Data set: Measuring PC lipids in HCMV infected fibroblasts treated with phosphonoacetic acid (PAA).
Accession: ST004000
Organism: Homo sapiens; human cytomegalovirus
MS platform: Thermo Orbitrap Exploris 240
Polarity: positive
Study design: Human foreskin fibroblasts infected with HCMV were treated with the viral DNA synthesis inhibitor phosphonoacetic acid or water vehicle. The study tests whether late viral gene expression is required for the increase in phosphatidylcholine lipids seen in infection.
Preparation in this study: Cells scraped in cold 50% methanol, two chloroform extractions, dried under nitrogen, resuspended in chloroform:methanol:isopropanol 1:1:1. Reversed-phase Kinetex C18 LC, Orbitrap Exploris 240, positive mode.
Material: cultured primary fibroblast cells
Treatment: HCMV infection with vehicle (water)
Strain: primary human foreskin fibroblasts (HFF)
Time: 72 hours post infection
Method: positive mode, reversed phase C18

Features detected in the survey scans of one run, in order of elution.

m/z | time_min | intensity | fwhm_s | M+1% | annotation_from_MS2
798.601 | 7.63 | 6.3e6 | 19 | 50 |
790.533 | 7.63 | 3.8e6 | 5 | 44 |
504.308 | 7.63 | 2.8e6 | 6 | - | LPE 20:3, C25H46NO7P [M+H]+
750.596 | 7.63 | 1.7e6 | 10 | - |
1576.130 | 7.63 | 1.5e6 | 4 | 78 |
785.085 | 7.63 | 1.4e6 | 9 | - |
798.094 | 7.63 | 1.2e6 | 8 | - |
786.600 | 7.64 | 6.0e8 | 10 | 47 | C44H85NO8P+
1572.193 | 7.64 | 9.2e6 | 8 | 79 |
738.543 | 7.64 | 2.3e6 | 9 | - | C42H76NO7P [M+H]+
794.605 | 7.66 | 2.1e7 | 11 | 49 | PC O-38:5, C46H84NO7P [M+H]+
268.300 | 7.66 | 8.6e6 | 5 | 23 | C18H38N+
732.590 | 7.66 | 4.2e6 | 12 | 44 | C41H83NO7P+
835.604 | 7.66 | 4.0e6 | 25 | - |
824.557 | 7.66 | 3.4e6 | 12 | 49 | C44H84KNO8P+
480.308 | 7.66 | 3.2e6 | 8 | 25 | C23H47NO7P+
830.638 | 7.66 | 2.2e6 | 10 | - |
1596.192 | 7.66 | 2.0e6 | 8 | - |
842.591 | 7.66 | 1.8e6 | 16 | 55 | PS 40:3, C46H84NO10P [M+H]+
1568.162 | 7.66 | 1.2e6 | 8 | - |
811.604 | 7.67 | 2.2e7 | 20 | - |
563.466 | 7.67 | 1.4e6 | 6 | 37 |
794.569 | 7.69 | 6.0e6 | 11 | 66 | C45H81NO8P+
1108.772 | 7.69 | 2.4e6 | 5 | 72 |
1130.753 | 7.69 | 1.5e6 | 4 | - |
833.586 | 7.69 | 1.0e6 | 16 | - |
1512.136 | 7.71 | 1.4e6 | 7 | 96 |
530.324 | 7.71 | 1.4e6 | 7 | - |
831.641 | 7.71 | 9.6e5 | 10 | - |
810.601 | 7.72 | 4.3e7 | 21 | - | C46H84NO8P [M+H]+
537.535 | 7.72 | 2.7e7 | 6 | 38 | C34H69N2O2+
638.656 | 7.72 | 2.4e7 | 6 | 42 |
726.543 | 7.72 | 1.8e7 | 6 | 45 |
624.640 | 7.72 | 1.6e7 | 6 | 44 |
596.609 | 7.72 | 5.8e6 | 5 | 41 |
610.624 | 7.72 | 3.8e6 | 6 | 52 |
748.525 | 7.72 | 1.9e6 | 7 | 52 |
610.184 | 7.72 | 1.4e6 | 5 | 52 |
860.617 | 7.72 | 1.1e6 | 15 | - |
702.543 | 7.74 | 3.3e7 | 6 | 47 | C39H77NO7P+
1134.787 | 7.74 | 9.3e6 | 5 | 71 |
1156.769 | 7.74 | 7.4e6 | 6 | 56 |
724.525 | 7.74 | 3.7e6 | 7 | 44 | C39H76NO7P [M+Na]+
1488.136 | 7.74 | 1.7e6 | 6 | 64 |
1172.742 | 7.74 | 1.1e6 | 5 | 60 |
918.541 | 7.74 | 1.1e6 | 14 | - |
809.652 | 7.75 | 1.3e6 | 11 | - |
756.634 | 7.75 | 1.1e6 | 4 | - |
752.559 | 7.79 | 2.0e7 | 11 | 46 |
836.616 | 7.79 | 1.1e7 | 16 | 58 |
824.616 | 7.79 | 2.7e6 | 14 | 55 | C47H86NO8P [M+H]+
1194.816 | 7.79 | 1.9e6 | 5 | 78 |
774.601 | 7.80 | 3.1e7 | 13 | 48 |
502.293 | 7.80 | 1.9e6 | 7 | 28 |
758.605 | 7.80 | 1.5e6 | 13 | - | C43H84NO7P [M+H]+
720.554 | 7.80 | 1.3e6 | 5 | 44 |
797.652 | 7.80 | 1.0e6 | 10 | - |
782.650 | 7.82 | 1.8e6 | 6 | 64 |
728.559 | 7.83 | 1.2e7 | 7 | 48 |
776.560 | 7.83 | 4.7e6 | 7 | 45 | C45H79NO7P+
750.538 | 7.83 | 1.3e6 | 4 | - |
782.605 | 7.83 | 1.2e6 | 18 | - |
740.559 | 7.85 | 1.8e6 | 10 | 51 |
759.637 | 7.87 | 3.2e6 | 10 | - | C43H88N2O6P+
1361.864 | 7.88 | 2.6e6 | 5 | 75 |
1339.881 | 7.88 | 1.2e6 | 4 | 62 |
770.569 | 7.90 | 3.5e7 | 6 | 46 |
720.590 | 7.90 | 1.7e7 | 12 | 41 |
566.551 | 7.90 | 4.8e6 | 5 | 36 | Cer 36:1;O2, C36H71NO3 [M+H]+
792.551 | 7.90 | 3.4e6 | 6 | 42 |
548.540 | 7.90 | 3.0e6 | 5 | 39 | C36H70NO2+
820.621 | 7.90 | 2.5e6 | 25 | - | PC O-40:6, C48H86NO7P [M+H]+
946.719 | 7.90 | 1.7e6 | 5 | 55 | C52H99NO13 [M+H]+
1498.119 | 7.90 | 1.3e6 | 5 | 56 |
667.671 | 7.90 | 1.1e6 | 6 | 66 |
746.570 | 7.91 | 9.4e7 | 6 | 45 |
812.616 | 7.91 | 4.1e7 | 19 | 53 | C46H86NO8P [M+H]+
800.616 | 7.91 | 1.3e7 | 10 | 53 | C45H87NO8P+
785.653 | 7.91 | 1.3e7 | 10 | 52 | C45H90N2O6P+
1492.128 | 7.91 | 3.3e6 | 5 | 127 |
1516.125 | 7.91 | 2.8e6 | 5 | 74 |
847.690 | 7.91 | 2.3e6 | 6 | 56 |
784.526 | 7.91 | 1.4e6 | 6 | 42 |
1538.110 | 7.91 | 1.3e6 | 5 | 118 |
833.675 | 7.91 | 1.2e6 | 5 | - |
790.533 | 7.91 | 1.1e6 | 6 | 38 |
435.322 | 7.91 | 1.1e6 | 33 | - |
770.605 | 7.93 | 1.1e7 | 17 | 50 |
768.552 | 7.93 | 8.7e6 | 7 | 46 |
1514.113 | 7.93 | 2.0e6 | 5 | 83 |
862.632 | 7.93 | 1.8e6 | 12 | 67 | C50H89NO8P+
605.550 | 7.93 | 1.6e6 | 5 | - |
972.734 | 7.94 | 5.0e6 | 5 | 69 | C54H101NO13 [M+H]+
808.666 | 7.94 | 2.9e6 | 6 | 49 |
830.647 | 7.94 | 1.4e6 | 6 | 64 |
746.605 | 7.96 | 8.2e7 | 10 | 46 |
796.585 | 7.96 | 1.2e7 | 6 | 50 |
778.574 | 7.96 | 5.9e6 | 12 | 43 | C45H81NO7P+
763.604 | 7.96 | 4.7e6 | 10 | 28 |
994.716 | 7.96 | 3.4e6 | 5 | 63 |
465.377 | 7.96 | 2.7e6 | 858 | - |
818.567 | 7.96 | 1.6e6 | 5 | 32 | C45H82NNaO8P+
800.557 | 7.98 | 1.0e6 | 11 | 52 |
532.339 | 7.99 | 1.1e6 | 9 | 34 |
811.669 | 8.01 | 2.8e7 | 10 | 49 | C47H92N2O6P+
796.621 | 8.01 | 1.2e7 | 16 | 52 |
833.651 | 8.01 | 2.6e6 | 10 | 59 | C47H91N2O6P [M+Na]+
794.567 | 8.02 | 1.7e6 | 10 | 55 | C43H82NNaO8P+
734.604 | 8.02 | 9.8e5 | 18 | 65 |
772.621 | 8.04 | 1.9e7 | 11 | 46 | PC O-36:2, C44H86NO7P [M+H]+
838.632 | 8.04 | 9.9e6 | 14 | 57 |
772.585 | 8.04 | 9.0e6 | 10 | 58 | C43H83NO8P+
826.573 | 8.04 | 2.5e6 | 10 | 46 |
826.631 | 8.04 | 1.8e6 | 19 | - |
1576.225 | 8.04 | 1.6e6 | 7 | 89 |
821.624 | 8.04 | 1.4e6 | 26 | - |
832.654 | 8.04 | 1.2e6 | 9 | - |
796.666 | 8.04 | 1.1e6 | 4 | - |
788.616 | 8.06 | 2.7e8 | 10 | 48 | C44H86NO8P [M+H]+
946.573 | 8.06 | 2.2e6 | 10 | 50 |
784.621 | 8.06 | 1.2e6 | 12 | - |
754.574 | 8.07 | 1.3e7 | 8 | 44 | C43H81NO7P+
584.525 | 8.07 | 1.9e6 | 7 | 31 | DG 32:1, C35H66O5 [M+NH4]+
776.557 | 8.09 | 2.4e6 | 7 | 51 |
684.203 | 8.10 | 2.4e6 | 5 | 68 |
1136.802 | 8.12 | 7.8e6 | 5 | 73 |
1158.784 | 8.12 | 7.0e6 | 5 | 70 |
799.668 | 8.12 | 5.6e6 | 11 | 57 | SM 41:2;O2, C46H91N2O6P [M+H]+
822.636 | 8.12 | 2.0e6 | 24 | - | PC O-40:5, C48H88NO7P [M+H]+
1174.758 | 8.12 | 9.8e5 | 4 | 71 |
814.632 | 8.13 | 3.8e7 | 13 | 50 | C46H88NO8P [M+H]+
701.409 | 8.17 | 1.5e6 | 5 | - |
823.640 | 8.17 | 1.3e6 | 23 | - |
878.642 | 8.17 | 1.1e6 | 7 | 57 |
1162.819 | 8.17 | 1.0e6 | 6 | 61 |
1184.800 | 8.17 | 1.0e6 | 5 | 64 |
764.574 | 8.18 | 1.7e8 | 6 | 53 |
750.558 | 8.18 | 1.2e8 | 6 | 52 |
663.453 | 8.18 | 9.0e7 | 6 | 49 |
722.527 | 8.18 | 3.4e7 | 6 | 52 |
680.480 | 8.18 | 2.7e7 | 6 | 50 |
736.543 | 8.18 | 2.6e7 | 6 | 51 |
1342.926 | 8.18 | 5.2e6 | 4 | 94 |
778.590 | 8.18 | 4.4e6 | 6 | 63 |
707.491 | 8.18 | 4.3e6 | 6 | 34 |
685.435 | 8.18 | 3.0e6 | 6 | 47 |
1413.004 | 8.18 | 2.9e6 | 4 | 85 |
593.597 | 8.18 | 1.9e6 | 6 | 51 |
850.609 | 8.18 | 1.7e6 | 6 | 72 |
1070.758 | 8.18 | 1.5e6 | 6 | 76 |
864.622 | 8.18 | 1.4e6 | 5 | 65 |
610.540 | 8.18 | 1.2e6 | 8 | 32 |
817.641 | 8.18 | 1.2e6 | 12 | - |
1427.021 | 8.18 | 1.2e6 | 4 | - |
1384.972 | 8.18 | 1.2e6 | 4 | 90 |
680.703 | 8.18 | 1.0e6 | 7 | 52 |
730.574 | 8.20 | 9.3e6 | 6 | 39 |
784.666 | 8.20 | 8.8e6 | 5 | 48 | HexCer 40:1;O2, C46H89NO8 [M+H]+
806.648 | 8.20 | 5.1e6 | 5 | 59 |
778.553 | 8.20 | 3.5e6 | 5 | 58 |
1228.013 | 8.20 | 1.9e6 | 3 | 77 |
694.719 | 8.20 | 1.5e6 | 7 | 50 |
760.620 | 8.20 | 1.4e6 | 19 | - | C43H87NO7P+
766.655 | 8.20 | 1.1e6 | 4 | - |
1398.989 | 8.20 | 1.0e6 | 6 | 79 |
565.566 | 8.21 | 2.4e7 | 6 | 38 | C36H73N2O2+
666.687 | 8.21 | 1.9e7 | 6 | 48 |
652.671 | 8.21 | 1.3e7 | 6 | 50 |
780.591 | 8.21 | 5.1e6 | 10 | 57 |
624.640 | 8.21 | 4.9e6 | 6 | 41 |
638.656 | 8.21 | 4.3e6 | 6 | 42 |
802.571 | 8.21 | 1.7e6 | 9 | 40 | C45H82NNaO7P+
885.785 | 8.21 | 1.2e6 | 6 | 62 |
810.682 | 8.25 | 2.7e7 | 5 | 46 |
798.600 | 8.25 | 8.0e6 | 6 | 49 |
911.802 | 8.25 | 5.1e6 | 6 | 50 |
883.771 | 8.25 | 2.6e6 | 6 | 56 |
820.583 | 8.25 | 1.7e6 | 7 | 55 | C45H84NNaO8P+
1642.338 | 8.25 | 1.6e6 | 3 | 88 |
832.663 | 8.26 | 1.6e7 | 6 | 54 |
869.755 | 8.26 | 3.8e6 | 6 | 61 |
848.638 | 8.26 | 3.1e6 | 6 | 50 |
792.671 | 8.26 | 2.8e6 | 5 | 63 |
897.786 | 8.26 | 2.2e6 | 6 | 55 |
864.650 | 8.26 | 1.3e6 | 11 | 49 | PC 42:5, C50H90NO8P [M+H]+
756.590 | 8.28 | 2.8e6 | 10 | 57 |
787.669 | 8.33 | 1.5e7 | 9 | 49 |
974.750 | 8.33 | 4.7e6 | 5 | 56 | Hex2Cer 42:1;O2, C54H103NO13 [M+H]+
996.732 | 8.33 | 3.0e6 | 5 | 64 |
802.632 | 8.33 | 2.0e6 | 15 | 53 | C45H89NO8P+
809.650 | 8.33 | 1.8e6 | 9 | 40 |
798.637 | 8.34 | 3.5e6 | 17 | 54 |
813.684 | 8.36 | 8.4e7 | 11 | 53 | C47H93N2O6P [M+H]+
774.601 | 8.36 | 2.9e6 | 7 | 52 |
835.666 | 8.37 | 1.0e7 | 12 | 52 | C47H93N2NaO6P+
840.647 | 8.37 | 4.8e6 | 14 | 57 |
971.641 | 8.37 | 1.6e6 | 12 | - |
851.640 | 8.37 | 1.3e6 | 11 | 64 |
594.582 | 8.37 | 1.2e6 | 5 | - |
748.621 | 8.39 | 3.4e6 | 14 | 46 | PC O-34:0, C42H86NO7P [M+H]+
828.647 | 8.39 | 9.5e5 | 12 | 60 |
798.682 | 8.42 | 2.0e6 | 5 | 40 |
820.663 | 8.42 | 1.5e6 | 5 | 51 |
586.540 | 8.44 | 1.9e6 | 5 | 32 | DG 32:0, C35H68O5 [M+NH4]+
670.635 | 8.44 | 1.1e6 | 6 | 43 |
628.587 | 8.44 | 1.0e6 | 6 | 37 |
620.598 | 8.45 | 3.1e6 | 8 | 42 |
800.616 | 8.45 | 2.3e6 | 9 | 54 | C45H86NO8P [M+H]+
602.587 | 8.45 | 1.6e6 | 8 | 43 | C40H76NO2+
824.652 | 8.45 | 1.5e6 | 25 | - | PC O-40:4, C48H90NO7P [M+H]+
721.718 | 8.45 | 9.6e5 | 8 | 49 |
866.663 | 8.47 | 1.3e6 | 16 | 63 |
824.697 | 8.47 | 1.0e6 | 4 | 44 |
774.637 | 8.50 | 3.7e6 | 17 | 51 | PC O-36:1, C44H88NO7P [M+H]+
758.222 | 8.50 | 1.5e6 | 6 | - |
759.223 | 8.50 | 1.3e6 | 5 | 67 |
782.606 | 8.52 | 2.8e6 | 10 | 46 | C45H85NO7P+
839.700 | 8.52 | 1.8e6 | 12 | 53 | C49H95N2O6P [M+H]+
612.556 | 8.53 | 5.1e6 | 5 | 41 | DG 34:1, C37H70O5 [M+NH4]+
654.603 | 8.53 | 2.5e6 | 5 | 45 |
696.650 | 8.53 | 2.4e6 | 5 | 50 |
617.511 | 8.53 | 2.0e6 | 5 | 44 |
668.619 | 8.53 | 1.6e6 | 5 | 43 |
682.635 | 8.53 | 1.0e6 | 6 | 52 |
803.543 | 8.53 | 9.7e5 | 246 | - |
646.613 | 8.57 | 1.2e7 | 5 | 44 | C42H80NO3+
628.602 | 8.57 | 5.1e6 | 5 | 46 | C42H78NO2+
747.734 | 8.57 | 3.3e6 | 5 | 45 |
668.595 | 8.57 | 2.8e6 | 5 | 40 |
733.718 | 8.57 | 1.8e6 | 5 | 52 |
705.687 | 8.57 | 1.4e6 | 5 | 47 |
719.702 | 8.57 | 1.3e6 | 5 | 41 |
816.648 | 8.60 | 3.4e6 | 15 | 58 |
801.684 | 8.60 | 2.2e6 | 12 | 61 |
758.606 | 8.63 | 1.9e6 | 7 | 59 |
812.697 | 8.65 | 3.5e7 | 5 | 46 |
834.679 | 8.65 | 2.3e7 | 6 | 51 |
913.817 | 8.65 | 5.7e6 | 5 | 60 |
871.771 | 8.65 | 4.6e6 | 5 | 61 | C51H103N2O8+
794.686 | 8.65 | 4.3e6 | 5 | 50 | C48H93NO8 [M+H-H2O]+
850.653 | 8.65 | 3.2e6 | 5 | 55 |
638.572 | 8.65 | 2.9e6 | 6 | 46 | C39H76NO5+
899.802 | 8.65 | 2.7e6 | 5 | 56 |
885.786 | 8.65 | 2.6e6 | 6 | 63 | C52H105N2O8+
1646.369 | 8.65 | 1.7e6 | 4 | 94 |
827.700 | 8.65 | 1.6e6 | 10 | 44 |
680.619 | 8.65 | 1.4e6 | 7 | 44 |
722.666 | 8.65 | 1.2e6 | 7 | 51 |
970.654 | 8.65 | 9.7e5 | 5 | 48 |
800.652 | 8.66 | 1.1e6 | 18 | 57 | PC O-38:2, C46H90NO7P [M+H]+
838.713 | 8.68 | 3.7e6 | 5 | 62 |
842.663 | 8.68 | 3.1e6 | 13 | 60 |
634.613 | 8.68 | 2.8e6 | 6 | 41 |
616.602 | 8.68 | 1.2e6 | 6 | 48 | C41H78NO2+
520.509 | 8.68 | 1.2e6 | 5 | 40 | C34H66NO2+
735.734 | 8.68 | 9.7e5 | 5 | 52 |
593.598 | 8.69 | 5.0e6 | 5 | 45 | C38H77N2O2+
694.718 | 8.69 | 4.5e6 | 5 | 49 |
860.695 | 8.69 | 3.9e6 | 6 | 60 |
680.703 | 8.69 | 2.8e6 | 5 | 55 |
662.572 | 8.69 | 1.7e6 | 5 | 47 | DG 38:4, C41H72O5 [M+NH4]+
652.671 | 8.69 | 1.3e6 | 7 | 63 |
813.684 | 8.71 | 3.6e6 | 11 | - | SM 42:2;O2, C47H93N2O6P [M+H]+
784.621 | 8.73 | 9.9e5 | 9 | 62 |
973.656 | 8.81 | 1.0e6 | 12 | 60 |
802.632 | 8.81 | 1.0e6 | 9 | 63 |
815.700 | 8.82 | 2.5e7 | 12 | 54 |
837.681 | 8.82 | 3.9e6 | 12 | 53 | C47H95N2NaO6P+
622.613 | 8.84 | 8.8e6 | 5 | 46 |
604.602 | 8.84 | 5.3e6 | 5 | 40 | C40H78NO2+
723.733 | 8.84 | 2.5e6 | 5 | 46 |
644.595 | 8.84 | 1.8e6 | 5 | 54 |
709.717 | 8.84 | 1.4e6 | 5 | 52 |
828.647 | 8.85 | 1.7e6 | 6 | 52 | C47H91NO8P+
868.679 | 8.85 | 1.1e6 | 16 | - | PC 42:3, C50H94NO8P [M+H]+
841.716 | 8.87 | 2.8e6 | 12 | 56 |
648.629 | 8.90 | 3.6e7 | 6 | 49 |
630.618 | 8.90 | 1.5e7 | 6 | 45 | C42H80NO2+
749.749 | 8.90 | 1.1e7 | 6 | 51 |
670.611 | 8.90 | 7.1e6 | 6 | 47 |
735.734 | 8.90 | 6.0e6 | 6 | 56 |
707.702 | 8.90 | 3.9e6 | 6 | 50 |
721.718 | 8.90 | 3.8e6 | 6 | 51 |
1318.232 | 8.90 | 1.6e6 | 4 | 82 |
692.666 | 8.90 | 1.5e6 | 6 | 50 |
686.585 | 8.90 | 1.3e6 | 6 | 54 |
1060.888 | 8.90 | 1.2e6 | 7 | 73 |
664.587 | 9.00 | 1.4e6 | 5 | 39 |
640.587 | 9.01 | 2.6e6 | 6 | 45 | DG 36:1, C39H74O5 [M+NH4]+
674.645 | 9.01 | 1.8e6 | 5 | 54 |
682.634 | 9.01 | 1.4e6 | 5 | 40 |
645.543 | 9.01 | 1.3e6 | 6 | 44 |
724.681 | 9.01 | 1.3e6 | 6 | 50 |
650.645 | 9.06 | 2.0e6 | 5 | 49 |
862.711 | 9.08 | 2.6e6 | 5 | 63 |
636.629 | 9.08 | 2.5e6 | 4 | 39 |
840.729 | 9.08 | 2.3e6 | 5 | - |
618.618 | 9.08 | 1.3e6 | 5 | 44 | C41H80NO2+
737.749 | 9.08 | 9.9e5 | 5 | 49 |
662.644 | 9.13 | 1.3e6 | 5 | 48 | Cer 43:2;O2, C43H83NO3 [M+H]+
870.694 | 9.17 | 1.8e6 | 18 | 59 |
429.240 | 9.17 | 1.3e6 | 469 | - |
830.663 | 9.24 | 1.7e6 | 7 | 56 | C47H93NO8P+
650.644 | 9.30 | 2.5e7 | 5 | 46 |
632.634 | 9.30 | 1.2e7 | 5 | 47 | C42H82NO2+
751.765 | 9.30 | 7.5e6 | 6 | 57 |
672.626 | 9.30 | 5.8e6 | 6 | 48 |
737.749 | 9.30 | 4.1e6 | 5 | 56 |
709.718 | 9.30 | 2.7e6 | 5 | 51 |
723.734 | 9.30 | 2.6e6 | 6 | 60 |
694.682 | 9.30 | 1.2e6 | 6 | 55 |
1062.903 | 9.30 | 1.2e6 | 5 | 83 |
1322.263 | 9.30 | 9.9e5 | 4 | 93 |
676.660 | 9.35 | 3.8e6 | 6 | 49 |
658.649 | 9.35 | 1.5e6 | 5 | 49 | C44H84NO2+
777.781 | 9.35 | 1.2e6 | 5 | 54 |
607.566 | 9.40 | 1.8e6 | 5 | 42 |
642.603 | 9.40 | 1.5e6 | 5 | 34 | DG 36:0, C39H76O5 [M+NH4]+
647.558 | 9.40 | 1.3e6 | 5 | 37 |
684.650 | 9.40 | 1.2e6 | 5 | 46 |
726.697 | 9.40 | 1.2e6 | 5 | 58 |
652.659 | 9.46 | 1.1e6 | 7 | 51 |
898.726 | 9.67 | 1.5e6 | 17 | 55 | PC 44:2, C52H100NO8P [M+H]+
678.676 | 9.75 | 1.2e6 | 5 | 48 |
1447.037 | 10.59 | 1.0e6 | 11 | 95 |
880.718 | 11.25 | 1.1e7 | 5 | 62 |
964.811 | 11.25 | 3.8e6 | 5 | 65 |
922.764 | 11.25 | 3.5e6 | 5 | 70 |
950.795 | 11.25 | 2.7e6 | 5 | 78 |
936.780 | 11.25 | 2.3e6 | 5 | 59 |
863.691 | 11.25 | 1.2e6 | 5 | 60 |
907.728 | 11.25 | 1.1e6 | 5 | 66 |
885.673 | 11.25 | 9.5e5 | 5 | 70 |
878.817 | 11.34 | 1.0e6 | 7 | 57 | C55H108NO6+
794.723 | 11.36 | 1.8e6 | 7 | 48 |
820.739 | 11.46 | 1.7e6 | 9 | 58 | TG 48:2, C51H94O6 [M+NH4]+
846.754 | 11.58 | 1.2e6 | 11 | 59 | TG 50:3, C53H96O6 [M+NH4]+
796.739 | 11.70 | 2.5e6 | 5 | 55 | TG 46:0, C49H94O6 [M+NH4]+
880.832 | 11.70 | 1.1e6 | 5 | 70 |
838.786 | 11.70 | 1.0e6 | 5 | 53 |
756.665 | 11.73 | 2.3e6 | 5 | 61 |
714.618 | 11.74 | 7.7e6 | 5 | 53 | CE 22:6, C49H76O2 [M+NH4]+
798.712 | 11.74 | 1.7e6 | 5 | 58 |
719.573 | 11.74 | 1.3e6 | 5 | 55 |
770.681 | 11.74 | 1.3e6 | 5 | 51 |
784.697 | 11.74 | 9.7e5 | 6 | 62 |
822.754 | 11.79 | 8.2e6 | 7 | 59 | TG 48:1, C51H96O6 [M+NH4]+
906.848 | 11.79 | 3.7e6 | 7 | 65 |
864.801 | 11.79 | 3.2e6 | 7 | 57 |
892.832 | 11.79 | 2.3e6 | 8 | 64 |
878.817 | 11.79 | 1.7e6 | 7 | 65 |
827.710 | 11.79 | 1.3e6 | 6 | 54 | C51H96O6 [M+Na]+
369.352 | 11.82 | 1.2e7 | 6 | 32 | C27H45+
645.558 | 11.82 | 2.5e6 | 6 | 53 |
640.603 | 11.82 | 2.5e6 | 5 | 49 |
682.649 | 11.82 | 1.9e6 | 6 | 57 |
1263.171 | 11.82 | 1.3e6 | 4 | 84 |
724.697 | 11.82 | 1.1e6 | 6 | 66 |
696.665 | 11.82 | 1.1e6 | 6 | 43 |
690.618 | 11.84 | 3.8e6 | 5 | 47 | CE 20:4, C47H76O2 [M+NH4]+
732.665 | 11.84 | 1.4e6 | 6 | 51 |
774.712 | 11.86 | 1.1e6 | 6 | 52 |
853.725 | 11.87 | 1.4e6 | 9 | 57 | C53H98O6 [M+Na]+
848.770 | 11.89 | 1.0e7 | 9 | 60 | TG 50:2, C53H98O6 [M+NH4]+
932.864 | 11.89 | 4.4e6 | 9 | 71 |
890.817 | 11.89 | 3.8e6 | 9 | 63 |
918.848 | 11.89 | 2.6e6 | 9 | 72 |
904.832 | 11.89 | 2.4e6 | 9 | 68 |
922.786 | 11.89 | 1.0e6 | 7 | 73 |
716.634 | 11.92 | 4.9e6 | 5 | 56 | CE 22:5, C49H78O2 [M+NH4]+
692.634 | 11.92 | 1.8e6 | 5 | 50 |
758.681 | 11.92 | 1.7e6 | 5 | 60 |
800.728 | 11.92 | 1.2e6 | 6 | 48 |
666.618 | 11.95 | 7.6e6 | 5 | 53 | C45H80NO2+
708.665 | 11.95 | 3.6e6 | 6 | 59 |
671.574 | 11.95 | 2.7e6 | 5 | 49 |
750.712 | 11.95 | 2.6e6 | 6 | 59 |
722.681 | 11.97 | 1.8e6 | 6 | 54 |
898.786 | 11.97 | 1.8e6 | 8 | 79 |
736.696 | 11.97 | 1.4e6 | 7 | 57 |
874.786 | 11.99 | 5.8e6 | 9 | 64 | TG 52:3, C55H100O6 [M+NH4]+
958.879 | 11.99 | 2.2e6 | 11 | 82 |
916.832 | 11.99 | 2.1e6 | 9 | 64 |
944.863 | 11.99 | 1.4e6 | 9 | 68 |
930.848 | 11.99 | 1.4e6 | 8 | 55 |
836.770 | 12.00 | 1.4e6 | 7 | 61 | TG 49:1, C52H98O6 [M+NH4]+
924.801 | 12.03 | 1.7e6 | 8 | 65 | TG 56:6, C59H102O6 [M+NH4]+
716.634 | 12.07 | 2.4e6 | 6 | 60 | CE 22:5, C49H78O2 [M+NH4]+
758.681 | 12.07 | 1.0e6 | 6 | 64 |
862.786 | 12.08 | 1.7e6 | 7 | 62 |
742.650 | 12.10 | 1.2e6 | 6 | 57 | CE 24:6, C51H80O2 [M+NH4]+
824.770 | 12.13 | 5.6e6 | 5 | 57 |
908.863 | 12.13 | 2.6e6 | 6 | 64 |
894.844 | 12.13 | 1.6e6 | 10 | 63 |
880.832 | 12.13 | 1.5e6 | 5 | 56 |
866.817 | 12.15 | 2.3e6 | 5 | 54 |
734.681 | 12.19 | 2.0e6 | 10 | 48 |
776.728 | 12.19 | 1.3e6 | 9 | 66 |
888.801 | 12.19 | 9.5e5 | 10 | 74 |
892.833 | 12.21 | 6.9e6 | 7 | 57 |
